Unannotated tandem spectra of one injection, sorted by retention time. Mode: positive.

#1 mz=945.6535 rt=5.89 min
peak_mz	Rel. Int.
104.109	10
184.074	26
478.329	6
496.337	100
497.342	26
498.344	5

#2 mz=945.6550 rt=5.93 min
peak_mz	Rel. Int.
104.109	11
184.075	35
414.302	5
456.347	10
478.327	6
496.337	100
497.342	25
498.346	6
514.348	15
622.032	8

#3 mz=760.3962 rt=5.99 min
peak_mz	Rel. Int.
184.074	56
323.271	12
327.076	100
328.081	19
341.282	15
342.286	4
416.313	36
417.317	11

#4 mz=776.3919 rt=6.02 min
peak_mz	Rel. Int.
158.082	6
201.166	8
215.181	6
321.257	9
327.078	100
328.081	20
339.268	21
340.272	6
414.299	69
415.302	20

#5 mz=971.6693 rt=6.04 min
peak_mz	Rel. Int.
104.109	11
184.074	26
504.342	5
522.353	100
523.357	29
524.360	5

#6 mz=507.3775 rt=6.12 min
peak_mz	Rel. Int.
104.109	23
124.999	5
158.083	5
161.134	12
173.134	6
184.074	100
199.148	12
337.251	12
412.284	24
413.289	8

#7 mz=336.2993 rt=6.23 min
peak_mz	Rel. Int.
124.053	1
126.069	8
139.076	11
140.084	2
153.094	1
266.285	5
267.292	1
308.306	4
309.305	1
336.299	100

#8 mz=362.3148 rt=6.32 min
peak_mz	Rel. Int.
124.054	2
126.069	13
138.067	5
139.075	13
140.081	3
152.083	3
166.070	2
292.300	7
334.314	2
362.313	100

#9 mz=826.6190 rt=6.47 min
peak_mz	Rel. Int.
184.073	8
201.166	4
321.259	6
339.267	14
340.270	5
357.277	5
414.299	100
415.302	25
416.307	5
432.309	10

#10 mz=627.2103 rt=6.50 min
peak_mz	Rel. Int.
184.073	7
301.140	100
302.148	14
324.254	4
327.078	41
328.078	12
329.081	7
349.058	19

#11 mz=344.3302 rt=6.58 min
peak_mz	Rel. Int.
148.101	5
152.065	5
153.071	9
228.095	4
229.102	4
233.038	20
251.047	11
327.077	69
328.081	11
344.329	100

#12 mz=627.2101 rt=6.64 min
peak_mz	Rel. Int.
151.077	23
184.074	7
283.018	8
301.140	100
302.141	16
328.080	8
342.308	6
349.060	19
624.020	7
624.326	6

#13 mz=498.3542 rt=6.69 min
peak_mz	Rel. Int.
104.110	1
184.074	7
185.076	1
456.311	20
457.312	6
458.303	1
462.370	1
496.325	1
496.358	1
498.353	100

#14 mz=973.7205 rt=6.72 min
peak_mz	Rel. Int.
184.076	7
469.364	13
470.368	5
498.355	100
499.355	28
501.352	59
502.355	11
645.392	6

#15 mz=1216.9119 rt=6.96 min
peak_mz	Rel. Int.
184.074	71
185.079	5
349.061	5
723.492	10
782.567	100
783.572	45
784.572	13
786.604	5

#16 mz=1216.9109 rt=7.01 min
peak_mz	Rel. Int.
184.074	59
723.494	6
782.567	100
783.571	48
784.576	12
786.601	4

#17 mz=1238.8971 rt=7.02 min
peak_mz	Rel. Int.
184.074	18
621.486	5
745.477	17
746.482	7
804.551	100
805.555	50
806.561	22
807.567	6
808.584	17
809.583	5

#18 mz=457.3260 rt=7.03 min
peak_mz	Rel. Int.
95.087	1
98.984	1
121.104	1
159.126	1
165.094	1
184.074	1
343.201	1
401.334	1
415.279	1
457.329	100

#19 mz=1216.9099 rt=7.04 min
peak_mz	Rel. Int.
184.074	55
723.494	9
782.567	100
783.570	46
784.573	12

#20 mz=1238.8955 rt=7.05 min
peak_mz	Rel. Int.
184.075	20
621.483	6
745.477	17
746.481	7
804.550	100
805.555	45
806.560	18
807.562	5
808.585	13
809.587	4

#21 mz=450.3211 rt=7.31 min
peak_mz	Rel. Int.
121.102	34
147.119	39
175.148	38
177.125	36
201.166	49
213.166	33
215.178	34
321.256	74
339.266	100
414.295	76

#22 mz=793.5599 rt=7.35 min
peak_mz	Rel. Int.
146.984	8
184.074	100
185.076	11
621.486	5
651.533	5
745.474	4
782.574	11
783.567	4
793.559	10

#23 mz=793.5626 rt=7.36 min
peak_mz	Rel. Int.
146.984	11
184.074	100
185.076	8
651.529	6
782.567	10
793.561	19

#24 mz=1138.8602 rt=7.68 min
peak_mz	Rel. Int.
146.983	11
184.074	10
597.483	12
721.477	24
722.472	9
723.493	14
780.550	100
781.555	44
782.562	51
783.570	19

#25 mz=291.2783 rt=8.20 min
peak_mz	Rel. Int.
96.069	2
108.070	4
109.078	23
110.074	4
121.080	5
122.082	4
135.097	5
137.110	2
276.249	3
291.278	100

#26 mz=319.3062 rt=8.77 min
peak_mz	Rel. Int.
109.079	14
122.053	2
122.083	2
125.078	1
262.249	2
276.268	2
291.285	1
302.287	2
304.281	3
319.308	100

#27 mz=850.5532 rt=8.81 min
peak_mz	Rel. Int.
146.983	100
184.073	75
599.500	34
600.507	15
669.484	34
670.492	20
723.494	29
724.500	13
782.562	67
783.572	36

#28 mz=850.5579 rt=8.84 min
peak_mz	Rel. Int.
146.984	100
184.076	58
577.512	16
599.502	29
669.483	40
670.484	13
723.491	41
724.496	18
782.572	77
783.567	42

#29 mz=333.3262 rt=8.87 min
peak_mz	Rel. Int.
123.095	16
124.078	2
149.110	3
150.121	2
179.162	2
318.239	2
318.290	4
318.309	4
333.324	100

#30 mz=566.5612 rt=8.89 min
peak_mz	Rel. Int.
114.053	2
197.085	1
264.277	2
283.265	2
302.296	2
311.297	1
564.468	2
564.503	2
564.554	7
566.563	100

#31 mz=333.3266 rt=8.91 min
peak_mz	Rel. Int.
110.093	5
123.094	34
240.265	5
304.279	6
318.308	12
333.324	100

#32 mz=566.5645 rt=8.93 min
peak_mz	Rel. Int.
264.236	2
284.295	3
564.394	1
564.544	7
566.565	100

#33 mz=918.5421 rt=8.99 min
peak_mz	Rel. Int.
146.983	55
599.494	27
600.519	16
611.533	19
723.503	51
724.500	20
782.461	19
782.569	100
783.565	56
784.568	15

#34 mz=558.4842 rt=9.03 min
peak_mz	Rel. Int.
256.256	7
264.233	7
265.236	8
282.281	15
300.290	9
318.297	8
494.266	7
555.570	17
556.563	8
558.478	100

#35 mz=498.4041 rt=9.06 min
peak_mz	Rel. Int.
188.120	6
190.101	6
191.107	29
192.113	7
204.120	4
205.125	4
470.407	29
471.414	9
495.298	4
498.402	100

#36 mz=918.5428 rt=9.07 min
peak_mz	Rel. Int.
146.984	56
472.304	15
577.523	20
599.496	35
600.506	14
723.493	27
724.502	14
782.568	100
783.489	11
783.589	40

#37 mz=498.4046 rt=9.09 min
peak_mz	Rel. Int.
188.119	7
190.101	10
191.106	21
192.107	7
219.100	4
220.110	5
470.413	33
471.409	14
495.295	7
498.403	100

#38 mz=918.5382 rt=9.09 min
peak_mz	Rel. Int.
146.984	90
184.076	14
599.504	40
600.510	19
723.495	44
724.497	27
782.570	100
783.562	41
784.564	13
832.581	11

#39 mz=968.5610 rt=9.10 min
peak_mz	Rel. Int.
146.983	36
649.480	25
649.521	50
650.483	24
773.513	35
774.521	28
832.576	100
833.583	48
834.564	15
834.624	9

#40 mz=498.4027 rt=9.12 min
peak_mz	Rel. Int.
188.117	3
190.099	6
191.107	28
192.108	6
205.125	2
220.109	3
470.406	26
471.414	12
495.282	2
498.401	100

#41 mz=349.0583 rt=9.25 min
peak_mz	Rel. Int.
109.078	11
135.096	7
136.099	6
137.107	24
149.109	13
150.107	8
318.303	9
319.306	6
347.253	5
347.339	100

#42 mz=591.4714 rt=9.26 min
peak_mz	Rel. Int.
299.124	5
456.391	5
571.587	6
573.349	6
573.460	19
574.458	20
588.523	6
589.468	5
591.471	100

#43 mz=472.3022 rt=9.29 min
peak_mz	Rel. Int.
186.142	3
190.165	4
276.751	3
320.071	3
397.271	5
454.274	6
470.259	7
470.286	7
472.299	100

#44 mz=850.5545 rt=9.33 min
peak_mz	Rel. Int.
146.983	100
355.067	10
577.513	28
599.502	46
600.500	19
723.495	49
724.491	26
782.568	95
783.573	37
784.576	13

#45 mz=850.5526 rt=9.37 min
peak_mz	Rel. Int.
146.984	84
184.070	36
577.517	19
599.506	60
600.502	15
723.446	22
723.509	45
724.493	17
782.564	100
783.566	58

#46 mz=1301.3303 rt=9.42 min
peak_mz	Rel. Int.
299.062	27
355.073	28
356.067	27
357.070	45
371.104	42
445.123	24
447.120	25
782.561	43
1299.317	79
1301.323	100

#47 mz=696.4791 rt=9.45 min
peak_mz	Rel. Int.
494.298	5
560.391	8
560.503	100
561.513	29
693.518	5

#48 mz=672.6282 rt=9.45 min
peak_mz	Rel. Int.
135.003	14
265.265	3
266.155	3
297.231	3
349.026	3
349.055	5
408.364	6
473.347	3
670.507	3
672.628	100

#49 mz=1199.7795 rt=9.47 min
peak_mz	Rel. Int.
184.077	13
619.283	5
649.515	5
732.424	6
782.570	19
783.579	7
784.571	6
832.573	14
1197.728	6
1199.781	100

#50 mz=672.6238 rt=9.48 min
peak_mz	Rel. Int.
134.998	3
139.025	3
186.107	2
201.167	2
336.299	2
349.045	3
376.331	3
408.362	3
672.624	100

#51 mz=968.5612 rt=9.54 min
peak_mz	Rel. Int.
146.982	36
226.955	28
649.517	75
773.514	43
774.516	28
832.583	100
833.587	43
834.602	38
965.643	40
966.664	25

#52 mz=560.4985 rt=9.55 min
peak_mz	Rel. Int.
120.010	2
215.975	2
250.262	2
262.260	2
264.269	2
494.283	22
495.284	4
558.451	2
560.498	100

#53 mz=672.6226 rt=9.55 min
peak_mz	Rel. Int.
135.007	2
264.264	1
349.057	1
367.233	1
376.330	1
408.356	1
494.222	1
494.305	1
605.474	1
672.623	100

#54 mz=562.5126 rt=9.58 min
peak_mz	Rel. Int.
494.283	36
495.284	15
496.284	3
559.513	4
560.498	68
562.512	100

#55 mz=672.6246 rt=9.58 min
peak_mz	Rel. Int.
134.998	1
327.075	2
349.058	2
366.208	1
387.215	1
408.356	2
473.384	1
657.523	1
669.563	1
672.625	100

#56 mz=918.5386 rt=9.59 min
peak_mz	Rel. Int.
146.983	83
472.296	20
577.512	16
599.501	55
723.488	56
724.503	21
782.561	100
783.569	61
784.522	15
784.578	17

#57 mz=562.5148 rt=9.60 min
peak_mz	Rel. Int.
237.125	5
262.236	6
494.194	6
494.283	63
495.291	27
559.506	9
560.343	7
560.412	7
560.497	69
562.516	100

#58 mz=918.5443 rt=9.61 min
peak_mz	Rel. Int.
146.984	61
577.518	25
599.497	30
600.495	16
723.488	31
724.493	22
782.565	100
783.581	31
784.506	11
784.564	13

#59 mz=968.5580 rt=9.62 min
peak_mz	Rel. Int.
146.983	44
649.512	53
650.520	32
773.514	67
774.498	32
832.576	100
833.569	57
834.593	23
965.642	25
966.641	24

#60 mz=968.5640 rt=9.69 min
peak_mz	Rel. Int.
146.984	58
649.507	53
650.519	20
773.514	52
774.519	32
832.584	100
833.585	53
834.591	26
965.647	22
966.637	21

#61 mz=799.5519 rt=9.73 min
peak_mz	Rel. Int.
146.985	40
184.075	100
591.529	11
613.519	11
619.463	13
737.520	11
796.570	12
797.523	10
797.578	16
799.553	83

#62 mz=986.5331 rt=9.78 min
peak_mz	Rel. Int.
146.983	34
283.151	13
599.500	20
723.486	18
724.491	11
782.567	100
783.566	41
784.495	14
784.568	23
850.563	11

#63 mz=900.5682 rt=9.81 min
peak_mz	Rel. Int.
146.985	52
627.540	19
649.520	63
650.522	36
773.508	51
774.507	24
775.516	11
832.589	100
833.594	51
834.572	11

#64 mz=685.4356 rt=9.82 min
peak_mz	Rel. Int.
685.436	100

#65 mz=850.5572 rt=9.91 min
peak_mz	Rel. Int.
146.983	100
186.104	16
577.515	20
599.492	53
600.508	20
723.494	62
724.499	32
782.564	90
783.574	39
784.578	15

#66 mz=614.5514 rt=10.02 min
peak_mz	Rel. Int.
103.049	4
135.002	4
171.107	3
262.892	3
264.267	6
275.107	3
478.280	6
479.307	4
546.537	3
614.553	100

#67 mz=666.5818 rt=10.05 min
peak_mz	Rel. Int.
134.995	5
135.104	3
226.950	3
311.289	10
327.075	6
495.263	5
551.315	5
664.427	3
664.474	3
666.577	100

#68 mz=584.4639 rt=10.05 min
peak_mz	Rel. Int.
114.057	100
156.104	89
157.104	6
165.049	5
165.092	74
166.096	7
205.120	6
581.502	5
582.586	12

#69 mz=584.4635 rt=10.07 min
peak_mz	Rel. Int.
114.057	100
115.060	7
156.102	85
157.108	6
165.093	80
166.092	6
205.122	4
582.597	10

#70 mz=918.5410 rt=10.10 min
peak_mz	Rel. Int.
146.985	68
472.294	13
577.520	16
599.499	36
723.489	42
724.501	17
782.568	100
783.568	56
784.497	13
784.566	16

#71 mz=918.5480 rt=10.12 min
peak_mz	Rel. Int.
146.984	66
472.307	15
577.519	23
599.497	32
600.499	20
723.493	36
724.497	14
782.568	100
783.566	51
784.504	11

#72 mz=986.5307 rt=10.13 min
peak_mz	Rel. Int.
146.986	32
286.992	12
599.496	23
600.509	12
723.495	34
724.499	22
782.453	15
782.564	100
783.576	77
784.585	15

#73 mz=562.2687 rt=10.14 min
peak_mz	Rel. Int.
112.078	5
494.286	100
495.253	17
495.287	55
559.405	7
559.526	31
560.504	17

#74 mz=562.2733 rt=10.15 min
peak_mz	Rel. Int.
494.287	100
495.293	41
559.445	7
559.522	24
560.509	18

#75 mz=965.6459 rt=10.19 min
peak_mz	Rel. Int.
146.983	40
403.281	29
551.287	29
619.354	30
649.502	35
649.538	30
755.492	35
773.508	44
832.582	100
965.657	29

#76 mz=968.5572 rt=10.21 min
peak_mz	Rel. Int.
146.985	32
403.281	49
551.297	51
619.362	30
649.506	54
773.514	47
832.584	100
833.601	47
965.648	29
966.662	32

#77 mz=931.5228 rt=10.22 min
peak_mz	Rel. Int.
146.983	11
216.926	6
283.016	18
286.991	100
287.994	6
290.045	7
304.999	17
326.061	17
859.602	6
931.518	51

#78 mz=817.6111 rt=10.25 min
peak_mz	Rel. Int.
146.982	22
184.073	100
185.077	9
186.064	8
198.979	18
599.463	7
649.482	8
757.479	10
814.594	10
817.609	36

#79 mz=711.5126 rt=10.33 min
peak_mz	Rel. Int.
341.207	7
342.213	6
347.217	6
643.526	100
644.425	12
644.528	38
645.532	11
708.509	6
708.597	5
709.551	7

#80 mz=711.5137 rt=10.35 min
peak_mz	Rel. Int.
136.126	6
327.176	7
327.219	7
341.208	9
347.210	6
510.247	7
643.389	8
643.517	100
644.529	40
645.496	12

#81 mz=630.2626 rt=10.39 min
peak_mz	Rel. Int.
107.004	6
250.252	10
262.241	6
301.140	14
494.285	100
495.216	7
495.278	17
598.533	10
628.492	8
628.557	24

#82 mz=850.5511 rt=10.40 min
peak_mz	Rel. Int.
146.983	100
184.075	11
577.515	23
599.500	43
600.503	18
723.492	51
724.495	23
782.566	82
783.571	34
784.497	10

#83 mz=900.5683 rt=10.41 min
peak_mz	Rel. Int.
146.981	58
627.533	22
649.513	92
650.500	29
773.507	76
774.515	27
832.460	16
832.574	100
833.582	48
834.564	17

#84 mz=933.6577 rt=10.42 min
peak_mz	Rel. Int.
283.016	25
286.989	100
287.985	8
305.006	11
931.439	9
931.531	30
931.592	14
931.661	14
931.744	13
933.660	46

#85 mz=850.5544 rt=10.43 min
peak_mz	Rel. Int.
146.983	100
577.515	35
578.521	15
599.504	56
600.504	19
723.490	69
724.497	22
725.507	14
782.565	95
783.571	48

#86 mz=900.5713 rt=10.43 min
peak_mz	Rel. Int.
146.983	56
627.521	17
649.514	93
650.518	38
773.501	80
774.427	11
774.516	25
832.584	100
833.592	50
834.571	13

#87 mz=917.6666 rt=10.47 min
peak_mz	Rel. Int.
146.984	42
226.950	23
472.281	17
599.504	41
723.501	37
724.503	18
782.568	100
783.571	46
915.656	28
917.667	85

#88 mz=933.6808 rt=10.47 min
peak_mz	Rel. Int.
146.982	8
283.019	20
286.990	100
287.993	8
305.005	15
782.577	6
931.539	40
931.669	13
931.773	11
933.669	38

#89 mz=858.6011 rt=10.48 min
peak_mz	Rel. Int.
146.984	100
208.001	33
283.016	56
653.564	19
673.518	27
674.521	18
675.538	66
676.539	29
799.529	35
858.598	48

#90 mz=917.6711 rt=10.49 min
peak_mz	Rel. Int.
146.983	45
226.956	19
577.525	21
599.505	44
723.501	52
724.503	19
782.570	100
783.578	46
915.654	20
917.673	67

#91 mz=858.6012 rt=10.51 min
peak_mz	Rel. Int.
146.984	100
184.070	25
283.021	28
673.513	40
674.521	27
675.537	76
676.537	38
799.536	46
800.532	29
858.600	42

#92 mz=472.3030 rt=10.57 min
peak_mz	Rel. Int.
99.031	4
134.016	3
135.007	4
135.999	3
397.261	3
454.287	14
455.271	4
470.280	7
472.301	100

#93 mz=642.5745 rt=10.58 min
peak_mz	Rel. Int.
264.259	5
275.974	2
284.269	2
365.243	2
472.296	2
478.268	2
494.301	3
624.552	2
640.587	2
642.578	100

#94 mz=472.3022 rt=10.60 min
peak_mz	Rel. Int.
135.002	6
454.279	8
470.287	6
470.481	4
472.303	100

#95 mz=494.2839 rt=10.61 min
peak_mz	Rel. Int.
158.959	2
212.241	2
494.285	100

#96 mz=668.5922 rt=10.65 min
peak_mz	Rel. Int.
311.288	1
668.592	100

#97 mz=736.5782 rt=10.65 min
peak_mz	Rel. Int.
184.075	65
185.075	5
668.593	100
669.596	42
670.600	7

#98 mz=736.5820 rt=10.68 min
peak_mz	Rel. Int.
184.074	51
668.592	100
669.592	43
670.598	10

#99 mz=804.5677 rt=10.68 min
peak_mz	Rel. Int.
146.983	51
184.074	61
599.492	7
603.536	14
621.492	6
625.509	28
668.592	100
669.595	42
670.608	10
749.505	11

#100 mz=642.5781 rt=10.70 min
peak_mz	Rel. Int.
250.254	3
252.236	1
262.196	1
262.252	12
264.269	13
280.261	5
282.262	1
282.288	1
364.330	1
642.577	100

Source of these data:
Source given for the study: animalia
MS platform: maXis
Preparation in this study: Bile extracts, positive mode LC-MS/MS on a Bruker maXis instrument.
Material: bile
Method: positive mode LC-MS/MS, maXis
Project: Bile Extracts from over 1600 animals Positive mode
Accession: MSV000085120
